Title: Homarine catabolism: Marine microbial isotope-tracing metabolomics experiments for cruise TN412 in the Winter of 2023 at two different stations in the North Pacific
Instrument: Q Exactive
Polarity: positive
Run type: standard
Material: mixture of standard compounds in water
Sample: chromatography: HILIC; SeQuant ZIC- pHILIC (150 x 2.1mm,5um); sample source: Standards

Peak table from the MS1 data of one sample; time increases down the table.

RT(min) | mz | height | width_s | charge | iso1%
8.94 | 465.168 | 1.6e5 | 24 | - | -
8.94 | 279.068 | 1.3e5 | 10 | - | -
8.94 | 512.139 | 9.6e4 | 8 | - | -
8.94 | 141.077 | 6.9e4 | 23 | - | -
8.94 | 193.108 | 6.6e4 | 18 | - | -
8.94 | 220.119 | 6.4e4 | 16 | - | -
8.94 | 301.050 | 5.6e4 | 11 | - | -
8.94 | 206.104 | 4.5e4 | 16 | - | -
8.94 | 226.180 | 4.4e4 | 48 | - | -
8.94 | 150.103 | 4.4e4 | 10 | - | -
8.94 | 124.051 | 4.3e4 | 5 | - | -
8.94 | 197.103 | 4.1e4 | 10 | - | -
8.94 | 157.064 | 4.0e4 | 6 | - | -
8.94 | 134.071 | 3.5e4 | 10 | - | -
8.94 | 227.175 | 3.3e4 | 31 | - | -
8.94 | 231.134 | 2.9e4 | 8 | - | -
8.96 | 165.077 | 6.5e4 | 15 | - | -
8.96 | 203.034 | 6.1e4 | 14 | - | -
8.96 | 217.120 | 4.6e4 | 10 | - | -
8.96 | 215.088 | 3.4e4 | 31 | - | -
8.96 | 323.019 | 3.1e4 | 5 | - | -
8.96 | 440.081 | 2.7e4 | 5 | - | -
8.97 | 181.064 | 4.3e4 | 10 | - | -
8.97 | 395.090 | 3.8e4 | 13 | - | -
8.97 | 257.267 | 3.4e4 | 28 | - | -
8.97 | 246.057 | 3.0e4 | 10 | - | -
8.97 | 109.102 | 2.8e4 | 8 | - | -
8.99 | 373.107 | 1.7e5 | 11 | - | -
8.99 | 184.001 | 1.7e5 | 12 | - | -
8.99 | 127.073 | 1.1e5 | 11 | - | -
8.99 | 185.096 | 5.2e4 | 12 | - | -
8.99 | 603.148 | 4.6e4 | 7 | - | -
8.99 | 423.183 | 4.2e4 | 9 | - | -
8.99 | 313.069 | 3.7e4 | 7 | - | -
8.99 | 226.053 | 3.2e4 | 18 | - | -
8.99 | 67.042 | 2.5e4 | 6 | - | -
8.99 | 97.029 | 2.5e4 | 6 | - | -
9.00 | 244.060 | 1.2e5 | 12 | - | -
9.00 | 615.168 | 9.6e4 | 6 | - | -
9.00 | 243.101 | 8.5e4 | 10 | - | -
9.00 | 243.026 | 4.4e4 | 13 | - | -
9.00 | 373.095 | 3.7e4 | 13 | - | -
9.00 | 199.169 | 3.6e4 | 74 | - | -
9.00 | 273.131 | 3.4e4 | 10 | - | -
9.00 | 97.017 | 2.8e4 | 15 | - | -
9.02 | 140.082 | 2.3e5 | 12 | - | -
9.02 | 137.082 | 1.9e5 | 14 | - | -
9.02 | 102.067 | 1.6e5 | 4 | - | -
9.02 | 151.098 | 1.1e5 | 18 | - | -
9.02 | 149.082 | 9.2e4 | 19 | - | -
9.02 | 154.097 | 8.6e4 | 10 | - | -
9.02 | 169.108 | 7.9e4 | 19 | - | -
9.02 | 208.119 | 7.3e4 | 16 | - | -
9.02 | 170.092 | 6.2e4 | 16 | - | -
9.02 | 181.108 | 5.7e4 | 18 | - | -
9.02 | 164.093 | 5.1e4 | 14 | - | -
9.02 | 161.082 | 5.1e4 | 16 | - | -
9.02 | 524.157 | 4.6e4 | 9 | - | -
9.02 | 188.093 | 4.3e4 | 17 | - | -
9.02 | 158.154 | 4.0e4 | 38 | - | -
9.02 | 333.169 | 3.8e4 | 8 | - | -
9.02 | 146.092 | 3.1e4 | 17 | - | -
9.02 | 363.144 | 3.1e4 | 14 | - | -
9.02 | 245.115 | 3.1e4 | 9 | - | -
9.02 | 218.104 | 3.1e4 | 10 | - | -
9.02 | 323.032 | 3.0e4 | 9 | - | -
9.03 | 303.106 | 1.7e5 | 9 | - | -
9.03 | 110.035 | 1.1e5 | 13 | - | -
9.03 | 627.186 | 8.5e4 | 6 | - | -
9.03 | 153.041 | 8.4e4 | 15 | - | -
9.03 | 340.348 | 2.7e4 | 16 | - | -
9.03 | 291.087 | 2.5e4 | 7 | - | -
9.05 | 197.115 | 1.5e5 | 14 | - | -
9.05 | 385.126 | 8.9e4 | 14 | - | -
9.05 | 215.065 | 8.8e4 | 15 | - | -
9.05 | 196.021 | 4.2e4 | 10 | - | -
9.05 | 112.175 | 3.6e4 | 39 | - | -
9.05 | 160.097 | 3.3e4 | 31 | - | -
9.06 | 120.066 | 3.2e4 | 8 | - | -
9.06 | 276.093 | 3.0e4 | 6 | - | -
9.06 | 273.147 | 2.9e4 | 17 | - | -
9.06 | 182.092 | 2.8e4 | 8 | - | -
9.06 | 228.123 | 2.7e4 | 11 | - | -
9.08 | 213.109 | 9.6e4 | 11 | - | -
9.08 | 175.036 | 7.9e4 | 14 | - | -
9.08 | 256.079 | 5.0e4 | 12 | - | -
9.09 | 139.087 | 3.6e4 | 20 | - | -
9.09 | 315.301 | 2.7e4 | 24 | - | -
9.11 | 212.033 | 3.4e4 | 7 | - | -
9.11 | 230.140 | 2.7e4 | 16 | - | -
9.11 | 92.071 | 2.5e4 | 7 | - | -
9.13 | 294.952 | 3.5e4 | 26 | - | -
9.13 | 259.148 | 2.6e4 | 15 | - | -
9.14 | 105.074 | 1.9e5 | 8 | - | -
9.14 | 135.067 | 3.8e4 | 6 | - | -
9.14 | 199.180 | 3.4e4 | 20 | - | -
9.14 | 172.097 | 3.0e4 | 24 | - | -
9.14 | 245.150 | 2.6e4 | 7 | - | -
9.16 | 153.139 | 2.8e4 | 17 | - | -
9.16 | 231.123 | 2.7e4 | 6 | - | -
9.17 | 371.060 | 1.7e5 | 15 | - | -
9.17 | 392.038 | 4.9e4 | 11 | - | -
9.17 | 339.264 | 3.9e4 | 15 | - | -
9.17 | 186.944 | 3.1e4 | 14 | - | -
9.17 | 155.982 | 2.9e4 | 9 | - | -
9.17 | 341.103 | 2.5e4 | 16 | - | -
9.19 | 217.120 | 4.4e4 | 6 | - | -
9.19 | 220.119 | 4.3e4 | 13 | - | -
9.19 | 105.045 | 4.0e4 | 54 | - | -
9.19 | 191.093 | 3.3e4 | 11 | - | -
9.19 | 243.134 | 3.3e4 | 5 | - | -
9.19 | 189.114 | 2.8e4 | 13 | - | -
9.19 | 180.088 | 2.8e4 | 6 | - | -
9.19 | 113.082 | 2.8e4 | 12 | - | -
9.19 | 173.082 | 2.5e4 | 6 | - | -
9.19 | 178.097 | 2.5e4 | 5 | - | -
9.20 | 372.051 | 2.0e5 | 13 | 1 | 14
9.20 | 217.089 | 3.5e4 | 40 | - | -
9.20 | 77.039 | 2.7e4 | 18 | - | -
9.20 | 487.180 | 2.5e4 | 6 | - | -
9.20 | 178.109 | 2.5e4 | 5 | - | -
9.23 | 166.050 | 3.0e4 | 43 | - | -
9.25 | 390.074 | 3.4e4 | 10 | - | -
9.25 | 383.399 | 3.0e4 | 19 | - | -
9.25 | 97.029 | 2.7e4 | 19 | - | -
9.26 | 261.039 | 1.2e5 | 11 | 1 | 17
9.26 | 412.069 | 4.5e4 | 9 | - | -
9.26 | 215.088 | 2.8e4 | 27 | - | -
9.28 | 200.980 | 2.1e5 | 10 | - | -
9.28 | 325.161 | 9.1e4 | 46 | - | -
9.28 | 215.081 | 4.2e4 | 14 | - | -
9.28 | 222.112 | 4.2e4 | 15 | - | -
9.28 | 260.005 | 3.7e4 | 10 | - | -
9.28 | 356.977 | 3.5e4 | 6 | - | -
9.28 | 95.019 | 2.8e4 | 21 | - | -
9.28 | 277.017 | 2.6e4 | 6 | - | -
9.29 | 220.012 | 6.2e4 | 10 | - | -
9.29 | 241.994 | 5.9e4 | 10 | - | -
9.29 | 94.546 | 4.8e4 | 5 | - | -
9.29 | 240.960 | 3.7e4 | 9 | - | -
9.29 | 87.064 | 3.0e4 | 26 | - | -
9.29 | 67.042 | 2.7e4 | 13 | - | -
9.31 | 140.082 | 2.0e5 | 6 | - | -
9.31 | 137.082 | 1.9e5 | 5 | - | -
9.31 | 102.067 | 1.6e5 | 4 | - | -
9.31 | 151.098 | 8.9e4 | 4 | - | -
9.31 | 99.067 | 7.3e4 | 6 | - | -
9.31 | 149.082 | 7.0e4 | 6 | - | -
9.31 | 197.103 | 4.5e4 | 4 | - | -
9.31 | 181.108 | 3.6e4 | 4 | - | -
9.31 | 373.106 | 3.6e4 | 19 | - | -
9.31 | 115.095 | 3.5e4 | 53 | - | -
9.31 | 114.128 | 3.4e4 | 38 | - | -
9.36 | 315.158 | 8.8e4 | 26 | - | -
9.36 | 338.056 | 5.2e4 | 72 | - | -
9.36 | 230.248 | 3.3e4 | 22 | - | -
9.36 | 259.148 | 3.3e4 | 23 | - | -
9.36 | 297.049 | 3.2e4 | 46 | - | -
9.36 | 108.081 | 2.6e4 | 21 | - | -
9.39 | 220.106 | 1.3e5 | 11 | - | -
9.39 | 186.091 | 3.4e4 | 13 | - | -
9.39 | 257.267 | 2.9e4 | 5 | - | -
9.39 | 91.042 | 2.8e4 | 57 | - | -
9.40 | 455.167 | 2.1e5 | 48 | - | -
9.40 | 260.053 | 8.4e4 | 35 | - | -
9.40 | 152.047 | 5.8e4 | 22 | - | -
9.40 | 329.280 | 4.7e4 | 25 | - | -
9.40 | 193.095 | 4.3e4 | 33 | - | -
9.40 | 196.080 | 3.0e4 | 20 | - | -
9.42 | 506.217 | 4.6e4 | 11 | - | -
9.42 | 232.097 | 4.0e4 | 12 | - | -
9.42 | 340.348 | 3.4e4 | 22 | - | -
9.43 | 138.066 | 2.2e5 | 4 | - | -
9.43 | 176.093 | 2.1e5 | 4 | - | -
9.43 | 109.076 | 2.1e5 | 4 | - | -
9.43 | 89.071 | 2.0e5 | 4 | - | -
9.43 | 127.087 | 2.0e5 | 5 | - | -
9.43 | 111.092 | 2.0e5 | 4 | - | -
9.43 | 148.087 | 1.9e5 | 3 | - | -
9.43 | 153.077 | 1.9e5 | 4 | - | -
9.43 | 232.119 | 1.9e5 | 4 | - | -
9.43 | 144.077 | 1.8e5 | 4 | - | -
9.43 | 175.098 | 1.7e5 | 6 | - | -
9.43 | 108.056 | 1.7e5 | 5 | - | -
9.43 | 202.109 | 1.7e5 | 5 | - | -
9.43 | 103.087 | 1.7e5 | 5 | - | -
9.43 | 197.008 | 1.7e5 | 6 | - | -
9.43 | 141.066 | 1.6e5 | 4 | - | -
9.43 | 217.120 | 1.6e5 | 4 | - | -
9.43 | 145.097 | 1.6e5 | 5 | - | -
9.43 | 172.108 | 1.5e5 | 7 | - | -
9.43 | 105.070 | 1.5e5 | 21 | - | -
9.43 | 195.088 | 1.4e5 | 4 | - | -
9.43 | 358.125 | 1.4e5 | 12 | 1 | 26
9.43 | 236.114 | 1.4e5 | 5 | - | -
9.43 | 164.082 | 1.4e5 | 6 | - | -
9.43 | 199.121 | 1.4e5 | 7 | - | -
9.43 | 166.086 | 1.3e5 | 14 | - | -
9.43 | 195.124 | 1.2e5 | 5 | - | -
9.43 | 87.056 | 1.2e5 | 5 | - | -
9.43 | 234.135 | 1.2e5 | 6 | - | -
9.43 | 87.092 | 1.2e5 | 6 | - | -
9.43 | 129.066 | 1.0e5 | 5 | - | -
9.43 | 155.982 | 1.0e5 | 6 | - | -
9.43 | 157.097 | 1.0e5 | 4 | - | -
9.43 | 188.093 | 9.8e4 | 5 | - | -
9.43 | 135.067 | 9.5e4 | 4 | - | -
9.43 | 180.113 | 8.9e4 | 6 | - | -
9.43 | 88.051 | 8.4e4 | 5 | - | -
9.43 | 103.055 | 8.2e4 | 14 | - | -
9.43 | 244.118 | 8.1e4 | 45 | - | -
9.43 | 111.067 | 8.0e4 | 5 | - | -
9.43 | 273.147 | 7.9e4 | 4 | - | -
9.43 | 99.092 | 7.3e4 | 4 | - | -
9.43 | 103.051 | 7.1e4 | 3 | - | -
9.43 | 60.056 | 6.6e4 | 43 | - | -
9.43 | 257.152 | 6.4e4 | 14 | - | -
9.43 | 111.039 | 6.2e4 | 8 | - | -
9.43 | 165.071 | 5.9e4 | 6 | - | -
9.43 | 217.107 | 5.8e4 | 36 | - | -
9.43 | 278.102 | 5.7e4 | 16 | - | -
9.43 | 91.051 | 5.4e4 | 22 | - | -
9.43 | 374.102 | 5.3e4 | 7 | - | -
9.43 | 168.069 | 5.1e4 | 74 | - | -
9.43 | 215.103 | 5.1e4 | 5 | - | -
9.43 | 89.035 | 4.1e4 | 6 | - | -
9.43 | 72.045 | 3.8e4 | 22 | - | -
9.43 | 141.113 | 3.6e4 | 39 | - | -
9.43 | 245.150 | 3.5e4 | 4 | - | -
9.43 | 69.045 | 3.4e4 | 12 | - | -
9.43 | 381.109 | 3.2e4 | 22 | - | -
9.43 | 230.140 | 3.2e4 | 18 | - | -
9.45 | 88.113 | 5.8e4 | 50 | - | -
9.45 | 423.183 | 3.8e4 | 12 | - | -
9.45 | 379.073 | 3.4e4 | 12 | - | -
9.46 | 250.051 | 2.0e5 | 35 | - | -
9.46 | 445.165 | 1.2e5 | 14 | - | -
9.46 | 380.107 | 6.8e4 | 13 | - | -
9.46 | 339.093 | 6.0e4 | 13 | - | -
9.46 | 466.173 | 3.5e4 | 11 | - | -
9.46 | 102.055 | 2.7e4 | 10 | - | -
9.48 | 124.004 | 2.7e4 | 22 | - | -
9.49 | 64.016 | 5.7e4 | 16 | - | -
9.51 | 456.170 | 4.2e4 | 45 | - | -
9.51 | 170.129 | 3.3e4 | 24 | - | -
9.51 | 342.202 | 2.9e4 | 11 | - | -
9.51 | 106.066 | 2.7e4 | 28 | - | -
9.51 | 106.075 | 2.6e4 | 5 | - | -
9.53 | 96.958 | 2.5e4 | 25 | - | -
9.54 | 257.267 | 2.5e4 | 30 | - | -
9.56 | 120.972 | 4.9e4 | 43 | - | -
9.56 | 282.030 | 2.7e4 | 23 | - | -
9.57 | 141.000 | 2.0e5 | 61 | - | -
9.57 | 212.033 | 3.5e4 | 20 | - | -
9.57 | 150.027 | 3.4e4 | 28 | - | -
9.57 | 294.952 | 3.2e4 | 34 | - | -
9.57 | 154.086 | 3.1e4 | 10 | - | -
9.57 | 98.985 | 2.5e4 | 11 | - | -
9.59 | 291.069 | 5.1e4 | 32 | - | -
9.59 | 102.022 | 2.8e4 | 13 | - | -
9.61 | 123.067 | 2.0e5 | 4 | - | -
9.61 | 154.098 | 1.8e5 | 4 | - | -
9.61 | 136.087 | 1.7e5 | 4 | - | -
9.61 | 99.067 | 1.6e5 | 4 | - | -
9.61 | 155.093 | 1.6e5 | 6 | - | -
9.61 | 163.098 | 1.5e5 | 4 | - | -
9.61 | 194.104 | 1.5e5 | 5 | - | -
9.61 | 102.067 | 1.4e5 | 9 | - | -
9.61 | 197.009 | 1.4e5 | 4 | - | -
9.61 | 193.109 | 1.3e5 | 5 | - | -
9.61 | 179.093 | 1.3e5 | 5 | - | -
9.61 | 155.982 | 1.3e5 | 4 | - | -
9.61 | 138.066 | 1.3e5 | 4 | - | -
9.61 | 167.093 | 1.3e5 | 5 | - | -
9.61 | 164.093 | 1.2e5 | 4 | - | -
9.61 | 202.109 | 1.2e5 | 5 | - | -
9.61 | 208.119 | 1.2e5 | 5 | - | -
9.61 | 114.067 | 1.2e5 | 4 | - | -
9.61 | 217.120 | 1.2e5 | 7 | - | -
9.61 | 149.082 | 1.2e5 | 5 | - | -
9.61 | 152.082 | 1.1e5 | 5 | - | -
9.61 | 181.108 | 1.1e5 | 7 | - | -
9.61 | 175.098 | 1.0e5 | 5 | - | -
9.61 | 169.108 | 1.0e5 | 9 | - | -
9.61 | 165.077 | 9.8e4 | 6 | - | -
9.61 | 206.104 | 9.5e4 | 7 | - | -
9.61 | 141.077 | 9.0e4 | 10 | - | -
9.61 | 161.082 | 8.9e4 | 7 | - | -
9.61 | 126.103 | 8.9e4 | 6 | - | -
9.61 | 164.082 | 8.7e4 | 7 | - | -
9.61 | 139.098 | 8.5e4 | 7 | - | -
9.61 | 168.113 | 7.8e4 | 7 | - | -
9.61 | 131.082 | 7.8e4 | 8 | - | -
9.61 | 148.087 | 7.8e4 | 7 | - | -
9.61 | 113.082 | 7.2e4 | 5 | - | -
9.61 | 173.082 | 7.2e4 | 6 | - | -
9.61 | 191.093 | 7.1e4 | 7 | - | -
9.61 | 236.114 | 7.0e4 | 7 | - | -
9.61 | 115.087 | 6.8e4 | 11 | - | -
9.61 | 96.056 | 6.4e4 | 5 | - | -
9.61 | 138.103 | 6.3e4 | 7 | - | -
9.61 | 124.051 | 6.1e4 | 5 | - | -
9.61 | 116.082 | 6.0e4 | 4 | - | -
9.61 | 139.087 | 5.6e4 | 5 | - | -
9.61 | 233.113 | 5.6e4 | 6 | - | -
9.61 | 180.088 | 5.3e4 | 7 | - | -
9.61 | 142.061 | 5.3e4 | 7 | - | -
9.61 | 150.103 | 5.2e4 | 9 | - | -
9.61 | 142.098 | 5.1e4 | 9 | - | -
9.61 | 192.088 | 5.1e4 | 9 | - | -
9.61 | 150.066 | 4.7e4 | 7 | - | -
9.61 | 152.093 | 4.7e4 | 9 | - | -
9.61 | 158.093 | 4.5e4 | 11 | - | -
9.61 | 103.051 | 3.9e4 | 23 | - | -
9.61 | 168.077 | 3.7e4 | 11 | - | -
9.61 | 195.123 | 3.5e4 | 28 | - | -
9.61 | 120.056 | 3.1e4 | 12 | - | -
9.61 | 341.104 | 2.6e4 | 28 | - | -
9.61 | 125.090 | 2.5e4 | 9 | - | -
9.61 | 228.123 | 2.5e4 | 6 | - | -
9.62 | 215.103 | 2.7e4 | 12 | - | -
9.64 | 186.944 | 3.8e4 | 15 | - | -
9.64 | 120.066 | 2.9e4 | 22 | - | -
9.64 | 109.102 | 2.5e4 | 15 | - | -
9.65 | 274.057 | 7.8e4 | 24 | - | -
9.65 | 399.109 | 4.7e4 | 42 | - | -
9.65 | 383.217 | 3.5e4 | 30 | - | -
9.65 | 172.097 | 3.3e4 | 21 | - | -
9.67 | 213.094 | 8.0e4 | 13 | - | -
9.67 | 230.140 | 3.1e4 | 14 | - | -
9.67 | 368.098 | 2.5e4 | 20 | - | -
9.68 | 527.171 | 6.3e4 | 14 | - | -
9.68 | 159.076 | 3.6e4 | 14 | - | -
9.68 | 199.041 | 2.5e4 | 15 | - | -
9.70 | 105.070 | 8.7e4 | 8 | - | -
9.72 | 153.054 | 1.0e5 | 14 | - | -
9.72 | 328.063 | 5.1e4 | 9 | - | -
9.72 | 567.190 | 3.8e4 | 9 | - | -
9.72 | 230.248 | 3.2e4 | 28 | - | -
9.72 | 226.053 | 3.2e4 | 16 | - | -
9.73 | 589.172 | 5.4e4 | 14 | - | -
9.73 | 387.087 | 4.4e4 | 12 | - | -
9.73 | 423.183 | 2.8e4 | 19 | - | -
9.73 | 342.152 | 2.8e4 | 9 | - | -
9.75 | 135.030 | 1.4e5 | 16 | - | -
9.75 | 388.121 | 1.1e5 | 12 | 1 | 28
9.75 | 347.107 | 8.5e4 | 13 | - | -
9.75 | 517.169 | 6.1e4 | 11 | - | -
9.75 | 110.035 | 5.1e4 | 12 | - | -
9.75 | 495.187 | 5.0e4 | 10 | - | -
9.75 | 114.128 | 3.6e4 | 28 | - | -
9.75 | 69.045 | 3.1e4 | 19 | - | -
9.75 | 63.064 | 2.7e4 | 15 | - | -
9.76 | 142.054 | 2.8e4 | 28 | - | -
9.76 | 137.984 | 2.5e4 | 20 | - | -
9.78 | 140.082 | 2.1e5 | 5 | - | -
9.78 | 137.082 | 1.6e5 | 5 | - | -
9.78 | 102.067 | 1.6e5 | 5 | - | -
9.78 | 84.056 | 1.1e5 | 15 | - | -
9.78 | 102.034 | 9.1e4 | 5 | - | -
9.78 | 116.002 | 4.5e4 | 8 | - | -
9.78 | 153.041 | 4.3e4 | 15 | - | -
9.78 | 131.082 | 4.1e4 | 7 | - | -
9.78 | 140.021 | 4.0e4 | 25 | - | -
9.78 | 153.139 | 3.5e4 | 14 | - | -
9.78 | 72.045 | 2.8e4 | 9 | - | -
9.78 | 93.045 | 2.6e4 | 46 | - | -
9.80 | 117.066 | 1.3e5 | 5 | - | -
9.80 | 151.098 | 1.1e5 | 6 | - | -
9.80 | 179.093 | 1.1e5 | 5 | - | -
9.80 | 113.071 | 9.4e4 | 7 | - | -
9.80 | 155.093 | 9.0e4 | 4 | - | -
9.80 | 100.051 | 7.8e4 | 4 | - | -
9.80 | 154.098 | 7.7e4 | 5 | - | -
9.80 | 141.077 | 7.4e4 | 6 | - | -
9.80 | 95.044 | 6.0e4 | 30 | - | -
9.80 | 139.098 | 5.3e4 | 7 | - | -
9.80 | 208.119 | 5.3e4 | 7 | - | -
9.80 | 94.547 | 5.1e4 | 24 | - | -
9.80 | 191.093 | 4.0e4 | 7 | - | -
9.80 | 99.092 | 3.4e4 | 6 | - | -
9.80 | 168.077 | 3.3e4 | 7 | - | -
9.80 | 355.934 | 3.2e4 | 10 | - | -
9.80 | 308.086 | 3.1e4 | 13 | - | -
9.80 | 233.113 | 3.1e4 | 11 | - | -
9.80 | 183.124 | 2.7e4 | 9 | - | -
9.80 | 122.547 | 2.5e4 | 9 | - | -
9.80 | 189.123 | 2.5e4 | 9 | - | -
9.81 | 105.070 | 7.7e4 | 13 | - | -
9.81 | 242.223 | 2.5e4 | 15 | - | -
9.83 | 132.102 | 1.6e5 | 4 | - | -
9.83 | 160.097 | 3.9e4 | 26 | - | -
9.83 | 292.023 | 2.8e4 | 11 | - | -
9.84 | 158.154 | 2.8e4 | 30 | - | -
9.86 | 141.000 | 2.2e5 | 24 | - | -
9.86 | 80.948 | 3.8e4 | 6 | - | -
9.86 | 292.036 | 3.0e4 | 9 | - | -
9.86 | 112.421 | 2.9e4 | 8 | - | -
9.87 | 182.033 | 7.5e4 | 15 | - | -
9.87 | 141.006 | 6.3e4 | 8 | - | -
